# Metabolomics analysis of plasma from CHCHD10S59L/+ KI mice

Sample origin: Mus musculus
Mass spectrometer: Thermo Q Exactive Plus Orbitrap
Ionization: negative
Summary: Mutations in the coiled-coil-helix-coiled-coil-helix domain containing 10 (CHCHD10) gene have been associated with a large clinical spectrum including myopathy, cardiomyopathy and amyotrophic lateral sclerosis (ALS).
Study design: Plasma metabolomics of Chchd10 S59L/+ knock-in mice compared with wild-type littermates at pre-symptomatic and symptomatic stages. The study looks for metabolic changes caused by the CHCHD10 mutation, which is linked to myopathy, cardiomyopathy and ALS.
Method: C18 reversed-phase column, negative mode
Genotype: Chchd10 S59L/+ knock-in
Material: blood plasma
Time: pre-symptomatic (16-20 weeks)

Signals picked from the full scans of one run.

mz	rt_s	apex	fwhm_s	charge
325.203	690	2.1e6	4	1
329.198	691	1.2e6	6	1
356.245	692	2.0e6	16	-
399.203	694	1.2e6	4	-
270.208	696	3.4e6	3	1
341.234	696	1.2e6	5	1
453.287	697	2.7e6	3	1
329.198	698	1.8e6	4	1
451.271	699	1.7e6	3	1
425.303	699	2.1e6	3	1
327.218	699	1.3e6	9	1
431.185	705	6.8e6	3	1
425.303	705	2.8e6	3	1
329.198	705	1.6e6	3	1
257.176	707	5.7e6	3	1
343.213	707	2.1e6	5	1
279.158	707	1.5e6	3	1
387.287	708	4.1e6	4	1
358.261	713	2.1e6	4	1
371.208	713	1.2e6	3	1
287.223	714	3.3e6	3	1
343.213	715	8.1e6	3	1
243.197	715	3.4e6	3	1
365.195	715	2.0e6	3	1
487.344	716	2.3e6	3	1
533.349	716	1.1e6	3	1
215.165	717	1.3e6	3	1
360.276	718	1.6e6	3	1
358.261	719	2.5e6	3	1
233.155	720	2.8e6	3	1
311.224	721	1.1e7	4	1
379.211	721	2.4e6	4	1
239.165	721	1.6e6	3	1
357.229	721	2.1e6	4	1
309.208	721	6.4e6	5	1
287.223	721	4.2e6	3	1
271.192	726	4.1e6	3	1
277.145	728	1.4e6	3	1
407.281	730	2.6e6	3	1
453.287	730	1.6e6	3	1
315.255	731	3.0e6	3	1
267.197	732	1.2e6	5	1
417.229	735	1.0e7	3	1
485.217	735	1.7e6	3	1
342.266	736	1.3e6	3	1
385.224	739	2.2e6	4	1
315.255	742	2.6e6	3	1
241.181	743	1.7e6	4	1
310.178	743	1.7e6	29	-
342.266	744	1.2e6	3	1
269.213	744	1.7e6	7	1
285.208	745	3.5e6	3	1
309.175	745	1.2e7	30	-
417.229	746	1.8e6	3	1
377.162	746	1.3e6	27	-
317.213	747	1.3e6	3	1
250.145	748	1.5e6	3	1
271.229	750	4.3e6	6	1
415.319	750	1.7e6	4	1
371.245	750	3.4e6	3	1
514.285	754	5.5e6	7	1
295.228	754	9.5e6	4	1
363.216	754	1.6e6	4	1
293.213	758	5.9e6	9	1
529.282	758	1.5e6	3	1
236.096	759	2.4e6	11	-
311.223	760	1.3e6	5	1
243.197	761	1.5e6	3	-
271.228	761	1.3e6	3	1
378.919	762	1.9e6	95	-
174.955	764	1.3e7	183	-
248.961	764	3.8e6	115	-
242.944	764	3.3e6	140	1
316.948	764	2.8e6	109	-
180.972	764	2.2e6	116	-
310.932	764	2.0e6	115	-
299.223	764	1.6e6	3	1
384.936	764	1.5e6	90	1
160.976	764	1.3e6	118	-
343.228	766	2.8e6	3	1
319.228	766	1.3e7	3	1
387.216	766	2.4e6	3	1
117.918	766	1.1e6	5	-
271.228	767	1.1e6	3	1
512.300	769	1.6e6	7	1
297.187	772	2.9e6	3	1
297.244	773	2.3e6	5	1
117.918	773	1.2e6	3	-
295.228	774	4.1e6	7	1
319.228	775	1.5e6	3	1
264.128	775	1.3e6	8	1
586.316	777	1.4e6	7	1
117.918	777	1.1e6	3	-
353.201	779	6.3e6	27	-
117.918	780	1.1e6	1	-
117.918	784	1.2e6	1	-
257.213	784	1.2e6	3	1
538.316	784	1.3e7	8	-
606.304	784	2.2e6	8	1
539.319	786	3.5e6	8	-
313.239	786	2.5e6	3	1
299.260	789	1.1e6	10	-
117.918	790	1.5e6	3	-
564.332	790	1.1e7	6	1
632.319	790	1.8e6	6	1
399.276	790	1.8e6	3	1
269.213	791	1.5e6	3	1
526.316	793	1.4e6	7	-
117.918	794	1.4e6	4	-
545.277	796	3.5e6	3	1
397.227	796	2.7e6	24	1
117.918	797	1.5e6	9	-
186.113	798	1.3e6	3	1
116.920	798	5.9e6	90	-
132.922	798	1.4e6	67	-
680.319	798	1.1e6	6	1
656.319	799	1.3e6	7	1
612.332	799	7.8e6	6	1
588.332	800	9.8e6	7	1
529.282	801	7.9e6	3	1
504.310	801	1.5e6	6	-
564.332	801	8.6e7	7	1
632.319	801	1.0e7	8	1
700.307	801	2.8e6	10	1
542.338	805	1.2e6	6	-
441.254	805	1.1e6	24	1
117.918	806	1.3e6	3	-
271.229	808	4.5e6	3	1
429.286	808	1.3e6	3	1
117.918	810	1.3e6	3	-
132.922	810	1.3e6	25	-
117.918	812	1.4e6	3	-
116.920	812	5.6e6	9	-
609.323	816	3.9e6	13	1
480.311	816	3.5e6	8	1
626.278	816	1.4e6	10	1
567.351	816	1.1e6	7	-
540.331	816	1.7e8	9	1
530.303	817	1.8e6	10	1
612.262	817	1.3e6	11	1
608.319	818	1.3e7	13	-
529.282	819	4.0e6	6	1
590.348	819	3.3e6	9	1
676.307	821	3.2e6	14	1
471.381	821	1.6e6	2	1
223.181	822	1.3e6	27	-
327.128	823	1.5e6	3	1
117.918	825	1.2e6	2	-
299.260	826	2.4e6	3	1
117.918	827	1.8e6	3	-
301.218	827	2.1e6	3	1
634.335	829	6.7e6	10	-
566.347	829	5.8e7	9	1
117.918	830	1.2e6	1	-
702.323	831	2.3e6	9	1
681.298	831	8.5e6	3	1
635.338	831	2.2e6	9	-
497.397	833	4.3e6	3	1
583.343	833	1.9e6	3	1
117.918	834	1.3e6	2	-
117.918	837	1.4e6	2	-
353.143	838	3.9e6	3	1
114.933	838	1.3e6	2	-
341.143	839	3.8e6	3	1
253.218	839	2.7e6	2	1
241.217	839	2.0e6	2	1
128.949	839	1.7e6	3	-
117.918	840	4.5e6	4	-
311.169	840	4.2e6	34	1
89.023	840	1.2e6	40	-
115.920	840	1.5e8	5	-
116.927	840	2.4e7	14	-
116.920	840	1.7e7	4	1
99.925	840	9.3e6	5	-
113.925	840	7.7e6	4	-
131.943	840	3.4e6	4	1
117.928	840	2.8e6	9	-
378.919	840	2.1e6	12	1
384.936	840	2.0e6	10	-
452.924	840	1.5e6	7	1
446.907	840	1.3e6	8	1
114.933	840	1.3e6	6	-
130.943	840	3.2e7	4	-
132.922	840	4.0e6	4	-
144.923	840	3.9e6	7	-
349.276	842	1.5e6	2	1
664.421	842	3.0e6	5	1
554.347	842	2.0e6	8	1
514.285	842	7.3e6	8	1
327.234	847	1.9e7	3	1
395.221	847	2.4e6	3	1
726.458	848	1.6e6	6	1
371.221	849	1.3e6	3	1
303.234	849	9.7e6	2	1
379.159	851	2.5e6	2	1
279.234	851	9.6e6	3	1
347.221	851	2.5e6	3	1
415.209	851	1.9e6	3	1
409.192	851	1.1e6	3	1
511.412	852	2.1e6	3	1
